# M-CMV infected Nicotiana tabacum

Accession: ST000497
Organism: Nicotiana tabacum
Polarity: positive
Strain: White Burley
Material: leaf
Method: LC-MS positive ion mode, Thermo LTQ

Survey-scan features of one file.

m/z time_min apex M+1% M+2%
340.3 3.61 2.2e4 - -
599.0 3.61 2.2e4 - -
451.5 3.61 2.2e4 - -
444.1 3.61 2.1e4 - -
226.1 3.61 2.1e4 - -
616.3 3.61 2.1e4 - -
414.3 3.61 2.1e4 - -
409.4 3.61 2.0e4 40 -
381.3 3.61 2.0e4 - -
329.4 3.61 1.8e4 - -
375.4 3.61 1.8e4 - -
419.4 3.61 1.7e4 - -
348.2 3.61 1.6e4 - -
364.1 3.61 1.5e4 - -
760.6 3.61 1.5e4 - -
664.3 3.61 1.4e4 - -
702.2 3.61 1.4e4 33 -
506.3 3.61 1.4e4 - -
401.4 3.61 1.4e4 - -
614.3 3.61 1.4e4 - -
427.3 3.61 1.3e4 25 -
352.2 3.61 1.3e4 - -
481.0 3.61 1.3e4 - -
815.4 3.61 1.2e4 - -
423.3 3.61 1.2e4 - -
563.5 3.61 1.2e4 - -
333.2 3.61 1.2e4 - -
319.4 3.61 1.1e4 - -
435.3 3.61 1.1e4 - -
456.3 3.61 1.1e4 - -
367.3 3.61 1.1e4 - -
439.3 3.61 1.1e4 - -
667.4 3.61 1.0e4 51 -
474.2 3.61 9.7e3 - -
513.6 3.61 9.0e3 - -
772.9 3.61 9.0e3 - -
507.3 3.61 8.6e3 - -
957.1 3.61 8.6e3 - -
593.0 3.62 2.2e4 - -
404.2 3.62 2.1e4 - -
